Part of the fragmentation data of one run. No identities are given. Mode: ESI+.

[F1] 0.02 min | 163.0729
* 81.946|0.07
* 99.043|0.06
* 105.032|0.48
* 106.035|0.09
* 107.067|0.04
* 113.022|0.06
* 117.051|0.06
* 118.060|0.06
* 125.983|0.11
* 127.039|0.06
* 130.061|0.05
* 133.066|0.05
* 139.984|0.04
* 142.962|0.06
* 145.123|0.05
* 145.936|0.05
* 152.074|0.05
* 163.074|1.00

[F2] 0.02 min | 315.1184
* 105.031|0.12
* 106.035|0.05
* 107.039|0.05
* 149.058|1.00
* 150.062|0.14
* 151.070|0.05
* 156.989|0.06
* 227.059|0.04
* 268.225|0.05
* 294.033|0.04

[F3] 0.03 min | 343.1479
* 105.032|0.38
* 163.074|1.00
* 164.077|0.16
* 210.036|0.05
* 266.041|0.04
* 267.018|0.04
* 298.131|0.04
* 323.192|0.04

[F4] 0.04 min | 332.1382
* 105.032|0.12
* 149.059|1.00
* 150.063|0.13

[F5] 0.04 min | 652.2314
* 286.931|0.07
* 337.102|1.00
* 338.105|0.16
* 339.119|0.13
* 443.166|0.07
* 481.992|0.07
* 489.133|0.06
* 560.033|0.05
* 561.474|0.07
* 590.922|0.05

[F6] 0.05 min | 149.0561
* 105.032|0.23
* 106.038|0.06
* 110.005|0.07
* 121.032|0.06
* 124.034|0.06
* 128.021|0.09
* 129.100|0.06
* 130.007|0.06
* 132.005|0.12
* 149.058|1.00

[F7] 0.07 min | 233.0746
* 118.937|0.08
* 150.975|0.08
* 151.028|0.07
* 169.922|0.07
* 181.043|0.09
* 197.010|0.08
* 197.120|0.07
* 200.027|0.08
* 206.027|0.08
* 209.067|0.11
* 209.978|0.07
* 233.077|1.00

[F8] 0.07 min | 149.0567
* 105.031|0.20
* 106.037|0.08
* 115.968|0.06
* 131.975|0.06
* 132.003|0.11
* 132.053|0.06
* 147.050|0.06
* 149.058|1.00

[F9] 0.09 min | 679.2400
* 106.035|0.08
* 149.061|0.06
* 317.126|0.06
* 317.973|0.08
* 335.178|0.07
* 337.104|0.72
* 338.109|0.17
* 339.109|0.05
* 365.134|1.00
* 365.210|0.07
* 366.137|0.39
* 367.141|0.13
* 397.054|0.07
* 521.626|0.06

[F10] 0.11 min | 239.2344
* 105.032|0.16
* 106.042|0.08
* 109.095|0.06
* 117.092|0.07
* 123.050|0.06
* 123.117|0.06
* 125.099|0.07
* 135.118|0.06
* 163.074|1.00
* 164.079|0.15
* 181.080|0.07
* 199.952|0.06
* 204.060|0.08
* 206.102|0.08
* 210.088|0.07
* 213.023|0.06
* 223.146|0.07
* 230.086|0.08

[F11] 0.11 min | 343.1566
* 105.032|0.38
* 119.108|0.04
* 163.075|1.00
* 164.079|0.21
* 229.092|0.04
* 301.140|0.06
* 311.193|0.04
* 341.060|0.04

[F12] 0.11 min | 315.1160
* 95.090|0.04
* 105.033|0.17
* 149.059|1.00
* 150.060|0.20
* 159.034|0.04
* 208.053|0.04
* 221.116|0.04

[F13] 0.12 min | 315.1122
* 104.055|0.05
* 105.033|0.23
* 106.036|0.04
* 124.990|0.05
* 148.891|0.05
* 149.058|1.00
* 150.064|0.11
* 167.107|0.05
* 195.048|0.04
* 239.001|0.05
* 241.068|0.04
* 245.898|0.04
* 255.057|0.04
* 272.022|0.07
* 293.893|0.04
* 297.010|0.04

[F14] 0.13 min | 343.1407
* 91.057|0.04
* 105.032|0.25
* 106.036|0.05
* 153.090|0.04
* 163.074|1.00
* 164.079|0.15
* 216.014|0.05
* 297.051|0.05
* 305.096|0.05
* 318.917|0.04
* 333.201|0.05

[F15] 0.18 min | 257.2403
* 93.067|0.15
* 101.057|0.26
* 103.076|0.24
* 105.033|0.44
* 117.091|0.27
* 125.097|0.14
* 163.073|0.80
* 164.077|0.25
* 185.920|0.15
* 195.910|0.21
* 213.931|0.16
* 216.020|0.16
* 221.152|0.20
* 238.220|0.15
* 239.127|1.00
* 240.135|0.14
* 241.136|0.14
* 255.232|0.15

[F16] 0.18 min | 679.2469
* 203.068|0.06
* 224.050|0.06
* 304.954|0.05
* 327.928|0.06
* 337.105|0.48
* 338.108|0.19
* 365.135|1.00
* 365.253|0.05
* 366.141|0.32
* 366.196|0.05
* 367.140|0.09
* 397.102|0.05
* 423.059|0.05
* 441.135|0.06
* 449.134|0.05
* 511.258|0.05
* 512.423|0.05
* 520.094|0.05

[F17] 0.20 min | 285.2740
* 104.067|0.08
* 105.032|0.07
* 110.071|0.07
* 113.063|0.09
* 115.075|0.08
* 121.101|0.07
* 145.119|0.08
* 150.919|0.07
* 157.161|0.08
* 169.089|0.07
* 195.172|0.08
* 202.187|0.08
* 227.200|0.08
* 236.955|0.08
* 241.914|0.10
* 244.237|0.08
* 247.087|0.08
* 285.277|1.00

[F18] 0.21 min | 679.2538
* 217.020|0.06
* 249.123|0.06
* 319.194|0.06
* 337.103|0.43
* 338.104|0.15
* 343.002|0.06
* 365.134|1.00
* 366.136|0.28
* 367.137|0.10
* 368.150|0.06
* 390.902|0.06
* 471.151|0.07
* 539.126|0.08
* 556.960|0.06
* 587.216|0.06
* 607.081|0.07
* 607.988|0.06
* 649.073|0.07

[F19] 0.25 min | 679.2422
* 243.094|0.06
* 337.103|0.69
* 338.109|0.14
* 339.112|0.04
* 365.135|1.00
* 366.136|0.26
* 366.229|0.05
* 367.138|0.08

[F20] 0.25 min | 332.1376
* 105.033|0.18
* 149.059|1.00
* 150.062|0.21
* 184.005|0.04
* 279.144|0.04
* 298.691|0.04
* 315.119|0.05

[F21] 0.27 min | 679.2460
* 105.032|0.06
* 149.061|0.06
* 179.002|0.05
* 273.987|0.06
* 292.950|0.05
* 337.101|1.00
* 338.107|0.08
* 344.152|0.05
* 358.980|0.06
* 361.172|0.05
* 365.136|0.95
* 365.205|0.05
* 366.137|0.29
* 367.148|0.08
* 382.839|0.05
* 443.079|0.07
* 454.404|0.06
* 587.130|0.07

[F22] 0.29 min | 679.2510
* 95.045|0.04
* 163.074|0.04
* 337.106|0.33
* 337.242|0.04
* 338.038|0.04
* 338.103|0.12
* 339.112|0.05
* 344.146|0.06
* 365.135|1.00
* 366.136|0.19
* 421.976|0.04
* 569.217|0.05

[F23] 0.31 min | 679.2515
* 150.060|0.06
* 215.033|0.06
* 261.118|0.04
* 337.102|0.46
* 338.105|0.17
* 339.095|0.05
* 351.933|0.06
* 365.136|1.00
* 365.940|0.06
* 366.138|0.22
* 367.129|0.04
* 400.122|0.06
* 457.026|0.07
* 469.064|0.08
* 495.070|0.06
* 594.484|0.05

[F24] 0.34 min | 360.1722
* 105.033|0.40
* 106.037|0.06
* 163.074|1.00
* 164.077|0.16
* 343.152|0.08

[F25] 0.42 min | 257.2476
* 97.070|0.10
* 105.032|0.33
* 115.075|0.10
* 117.092|0.18
* 137.132|0.09
* 163.074|1.00
* 164.080|0.13
* 172.926|0.11
* 185.059|0.10
* 195.048|0.10
* 195.118|0.10
* 215.036|0.09
* 223.072|0.09
* 225.151|0.09
* 239.125|0.49
* 240.138|0.10
* 255.269|0.10
* 257.245|0.93

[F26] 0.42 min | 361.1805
* 105.033|0.32
* 163.074|1.00
* 164.078|0.15
* 343.153|0.06

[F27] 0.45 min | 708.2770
* 243.097|0.10
* 365.134|1.00
* 366.137|0.13
* 367.146|0.05
* 429.834|0.05
* 439.087|0.05
* 542.196|0.06
* 611.730|0.05
* 647.925|0.06

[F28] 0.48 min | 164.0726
* 99.041|0.21
* 105.032|1.00
* 118.971|0.19
* 127.075|0.26
* 135.042|0.19
* 138.067|0.33
* 139.970|0.18
* 146.081|0.22
* 146.925|0.21

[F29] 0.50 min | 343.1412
* 105.033|0.52
* 106.036|0.09
* 149.041|0.06
* 153.122|0.05
* 163.074|1.00
* 164.078|0.16
* 165.052|0.04
* 178.056|0.05
* 185.053|0.04
* 231.055|0.05
* 295.071|0.04
* 301.170|0.05
* 325.240|0.04

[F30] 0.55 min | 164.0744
* 98.960|0.13
* 103.052|0.13
* 105.032|1.00
* 106.040|0.12
* 117.054|0.11
* 120.080|0.34
* 123.044|0.11
* 124.988|0.10
* 125.984|0.13
* 127.036|0.10
* 136.016|0.10
* 139.981|0.16
* 140.988|0.10
* 141.977|0.10

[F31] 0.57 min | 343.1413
* 105.033|0.60
* 106.036|0.04
* 108.041|0.04
* 163.037|0.06
* 163.074|1.00
* 164.078|0.16
* 179.998|0.05
* 199.059|0.04
* 257.096|0.05
* 292.885|0.06
* 292.957|0.05
* 293.052|0.05
* 309.207|0.05
* 313.022|0.05
* 327.071|0.04

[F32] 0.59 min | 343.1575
* 75.046|0.18
* 105.032|0.35
* 106.035|0.09
* 163.074|1.00
* 164.078|0.09
* 206.019|0.06
* 221.119|0.04
* 225.116|0.05
* 303.182|0.05
* 324.072|0.05

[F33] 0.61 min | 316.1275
* 105.032|0.23
* 123.042|0.05
* 149.059|1.00
* 149.107|0.06
* 150.062|0.23
* 191.065|0.04
* 191.109|0.05
* 255.216|0.04
* 278.106|0.04
* 301.064|0.04

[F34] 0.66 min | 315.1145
* 88.899|0.05
* 105.033|0.37
* 106.039|0.06
* 116.998|0.04
* 149.058|1.00
* 150.061|0.11
* 163.027|0.05
* 177.092|0.04
* 200.985|0.05
* 226.895|0.05
* 249.088|0.06
* 259.051|0.04
* 259.247|0.06
* 270.068|0.04
* 276.123|0.05
* 277.072|0.04
* 290.011|0.04
* 306.114|0.05

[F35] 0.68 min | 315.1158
* 105.032|0.20
* 149.058|1.00
* 150.063|0.13
* 151.062|0.05
* 163.078|0.05
* 164.898|0.05
* 206.027|0.06
* 215.039|0.05
* 275.087|0.06
* 286.106|0.06
* 291.064|0.05

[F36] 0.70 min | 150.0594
* 105.034|0.44
* 106.032|0.56
* 118.965|0.51
* 132.004|1.00
* 150.058|0.37

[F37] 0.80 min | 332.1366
* 105.031|0.23
* 106.037|0.04
* 149.059|1.00
* 149.817|0.05
* 150.062|0.14
* 151.062|0.04
* 208.969|0.05
* 209.114|0.05
* 269.138|0.06
* 289.957|0.05

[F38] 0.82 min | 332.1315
* 105.033|0.11
* 149.058|1.00
* 150.063|0.15
* 168.152|0.04
* 315.118|0.14

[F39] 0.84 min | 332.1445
* 105.032|0.24
* 149.058|1.00
* 150.062|0.14

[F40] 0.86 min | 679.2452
* 337.103|0.57
* 338.106|0.19
* 365.135|1.00
* 366.141|0.23
* 367.136|0.12

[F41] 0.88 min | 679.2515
* 337.103|0.60
* 338.110|0.07
* 365.134|1.00
* 366.135|0.23
* 367.138|0.13
* 408.140|0.06
* 465.103|0.06
* 475.004|0.05
* 509.946|0.05
* 573.299|0.05
* 654.459|0.05

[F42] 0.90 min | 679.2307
* 164.083|0.05
* 282.971|0.05
* 337.103|1.00
* 338.101|0.18
* 365.134|0.97
* 365.830|0.08
* 366.135|0.46
* 393.055|0.05
* 449.981|0.05
* 476.574|0.06
* 535.104|0.05
* 618.138|0.05

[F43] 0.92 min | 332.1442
* 105.033|0.25
* 143.993|0.04
* 149.025|0.04
* 149.059|1.00
* 150.063|0.12
* 164.072|0.05
* 289.084|0.04
* 292.909|0.05
* 313.209|0.04

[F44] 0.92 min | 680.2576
* 275.965|0.06
* 337.104|0.66
* 338.104|0.18
* 339.110|0.10
* 365.135|1.00
* 366.137|0.41
* 367.142|0.12
* 375.083|0.06
* 427.096|0.05
* 493.006|0.06
* 534.860|0.07
* 611.071|0.05
* 624.030|0.05

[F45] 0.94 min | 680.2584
* 157.084|0.06
* 164.093|0.07
* 249.123|0.05
* 337.106|0.53
* 338.109|0.12
* 365.134|1.00
* 366.138|0.29
* 367.139|0.07
* 422.131|0.06
* 425.090|0.05
* 465.116|0.04
* 582.092|0.04
* 601.964|0.05

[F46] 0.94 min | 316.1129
* 93.021|0.08
* 105.033|0.42
* 106.038|0.05
* 149.059|1.00
* 150.061|0.22
* 151.062|0.05
* 175.103|0.07
* 177.029|0.09
* 262.980|0.08
* 274.072|0.07
* 288.057|0.08
* 301.892|0.09

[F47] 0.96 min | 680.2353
* 197.052|0.06
* 200.886|0.08
* 240.920|0.06
* 248.887|0.06
* 261.109|0.07
* 264.827|0.07
* 312.959|0.06
* 337.104|0.46
* 338.107|0.15
* 363.362|0.08
* 365.134|1.00
* 366.101|0.12
* 366.136|0.34
* 367.140|0.06
* 459.984|0.06
* 472.878|0.06
* 555.633|0.06

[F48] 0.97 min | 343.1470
* 105.033|0.54
* 106.036|0.07
* 163.037|0.05
* 163.075|1.00
* 164.078|0.36
* 165.077|0.04
* 183.098|0.05
* 205.078|0.04
* 216.880|0.04
* 261.084|0.04
* 264.200|0.04
* 283.034|0.04
* 302.146|0.04
* 303.888|0.05
* 308.103|0.04
* 317.162|0.05

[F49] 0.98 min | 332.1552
* 105.033|0.32
* 106.036|0.05
* 133.968|0.04
* 149.059|1.00
* 150.060|0.23
* 169.122|0.05
* 195.101|0.05
* 226.021|0.04
* 257.256|0.05

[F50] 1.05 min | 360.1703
* 105.032|0.23
* 163.074|1.00
* 164.078|0.13

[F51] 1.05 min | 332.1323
* 105.033|0.33
* 116.991|0.05
* 149.059|1.00
* 150.059|0.20
* 151.065|0.08
* 164.998|0.05
* 243.823|0.05
* 289.100|0.04

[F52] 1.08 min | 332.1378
* 105.032|0.34
* 106.038|0.04
* 107.041|0.05
* 149.059|1.00
* 150.060|0.13
* 151.068|0.04
* 183.031|0.04
* 184.022|0.05
* 313.216|0.04
* 317.095|0.04
* 330.178|0.04

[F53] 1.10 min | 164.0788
* 91.051|0.07
* 95.082|0.07
* 97.987|0.08
* 105.034|1.00
* 106.037|0.11
* 107.091|0.07
* 110.973|0.11
* 118.060|0.07
* 127.068|0.06
* 128.076|0.06
* 135.088|0.06
* 139.120|0.07
* 139.985|0.07
* 143.993|0.06
* 147.000|0.07
* 147.085|0.07
* 149.015|0.06
* 161.013|0.07

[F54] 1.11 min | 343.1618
* 105.033|0.43
* 106.036|0.12
* 113.983|0.06
* 163.074|1.00
* 164.079|0.10
* 201.061|0.06
* 258.096|0.06
* 262.097|0.05
* 270.131|0.07
* 285.075|0.06
* 311.941|0.05
* 313.093|0.05
* 324.158|0.05
* 326.967|0.05
* 331.212|0.06

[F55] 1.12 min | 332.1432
* 74.996|0.06
* 105.034|0.34
* 106.036|0.07
* 148.828|0.05
* 149.059|1.00
* 149.100|0.06
* 150.064|0.14
* 151.063|0.06
* 233.073|0.07
* 243.988|0.05

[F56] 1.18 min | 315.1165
* 105.033|0.16
* 149.059|1.00
* 150.062|0.14

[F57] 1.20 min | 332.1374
* 105.033|0.34
* 106.038|0.08
* 149.059|1.00
* 150.063|0.12
* 151.073|0.05
* 163.073|0.05
* 206.070|0.05
* 221.856|0.05
* 244.016|0.06
* 246.092|0.05
* 250.965|0.04
* 296.192|0.04

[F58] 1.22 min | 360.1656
* 105.033|0.30
* 163.075|1.00
* 164.077|0.17

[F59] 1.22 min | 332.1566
* 100.017|0.05
* 105.033|0.18
* 106.039|0.06
* 148.940|0.06
* 149.059|1.00
* 149.136|0.07
* 150.062|0.17
* 156.181|0.06
* 173.052|0.05
* 219.058|0.04
* 233.073|0.04
* 275.988|0.05
* 295.153|0.05
* 330.066|0.04

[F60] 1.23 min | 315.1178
* 105.033|0.26
* 133.099|0.06
* 149.060|1.00
* 150.063|0.17
* 180.031|0.06
* 255.019|0.07
* 272.922|0.07
* 295.088|0.06

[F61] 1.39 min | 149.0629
* 105.035|1.00
* 106.040|0.61
* 113.964|0.73
* 113.990|0.58
* 125.003|0.64
* 131.068|0.61
* 132.000|0.76
* 134.934|0.61
* 147.113|0.67

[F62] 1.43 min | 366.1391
* 203.938|0.10
* 236.861|0.09
* 243.097|0.11
* 282.069|0.09
* 285.271|0.06
* 366.137|1.00

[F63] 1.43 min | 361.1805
* 105.033|0.45
* 106.035|0.05
* 151.146|0.05
* 163.074|1.00
* 164.078|0.24
* 203.082|0.04
* 205.130|0.05
* 250.081|0.05
* 313.199|0.05
* 341.116|0.05

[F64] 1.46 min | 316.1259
* 105.033|0.43
* 106.035|0.06
* 130.084|0.12
* 132.968|0.07
* 144.148|0.10
* 148.998|0.09
* 149.059|1.00
* 150.055|0.08
* 203.053|0.07
* 227.054|0.08
* 261.100|0.09
* 286.063|0.07
* 292.067|0.07

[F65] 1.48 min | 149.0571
* 105.032|0.40
* 110.001|0.05
* 114.019|0.07
* 120.085|0.06
* 129.050|0.05
* 131.043|0.05
* 132.003|0.16
* 132.975|0.05
* 149.059|1.00

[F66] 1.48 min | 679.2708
* 276.930|0.05
* 337.102|0.58
* 338.099|0.25
* 338.199|0.05
* 344.155|0.04
* 365.133|1.00
* 366.136|0.19
* 367.135|0.08
* 419.896|0.04
* 498.953|0.04
* 506.952|0.04
* 509.996|0.05
* 609.357|0.05

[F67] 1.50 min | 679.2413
* 182.088|0.05
* 197.005|0.04
* 242.134|0.04
* 337.103|0.35
* 338.104|0.10
* 344.164|0.04
* 365.134|1.00
* 366.138|0.29
* 367.128|0.08
* 489.838|0.04
* 533.114|0.05

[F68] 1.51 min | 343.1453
* 92.065|0.06
* 105.033|0.33
* 107.047|0.04
* 159.119|0.04
* 163.074|1.00
* 164.076|0.25
* 165.092|0.06
* 209.147|0.04
* 300.064|0.05
* 302.047|0.04
* 302.155|0.05
* 303.088|0.04
* 307.204|0.04
* 335.167|0.05
* 341.270|0.04

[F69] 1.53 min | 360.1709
* 105.032|0.27
* 106.036|0.09
* 114.943|0.05
* 119.045|0.05
* 163.012|0.05
* 163.074|1.00
* 164.078|0.11
* 210.968|0.04
* 294.118|0.05

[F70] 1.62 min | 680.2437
* 179.069|0.05
* 337.103|0.53
* 338.106|0.12
* 339.108|0.06
* 363.932|0.04
* 365.136|1.00
* 366.139|0.16
* 391.154|0.07
* 513.112|0.05
* 566.967|0.04
* 573.733|0.04
* 591.759|0.07

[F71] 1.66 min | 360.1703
* 105.032|0.31
* 163.075|1.00
* 164.077|0.11
* 209.064|0.04

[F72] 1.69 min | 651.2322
* 261.078|0.07
* 261.112|0.08
* 281.015|0.07
* 286.986|0.08
* 337.104|1.00
* 338.110|0.22
* 339.103|0.05
* 365.129|0.11
* 384.117|0.08
* 407.009|0.06
* 418.976|0.06
* 614.143|0.06

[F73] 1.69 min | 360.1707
* 105.032|0.21
* 106.038|0.05
* 163.074|1.00
* 164.079|0.14
* 178.883|0.04

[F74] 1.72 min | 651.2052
* 256.963|0.06
* 274.952|0.06
* 306.020|0.06
* 307.183|0.07
* 334.152|0.08
* 337.104|1.00
* 337.205|0.10
* 338.108|0.41
* 365.132|0.11
* 384.997|0.06
* 399.121|0.07
* 427.047|0.07
* 427.117|0.06
* 486.086|0.08
* 553.906|0.07
* 558.148|0.06
* 569.008|0.07
* 593.660|0.07

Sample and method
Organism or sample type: Homo sapiens
Mass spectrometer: maXis
Preparation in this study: Skin swab extracts analysed by LC-MS/MS on a Bruker maXis qTOF; reference samples (standards, microbial cultures) run in the same way.
Material: skin swab
Dataset: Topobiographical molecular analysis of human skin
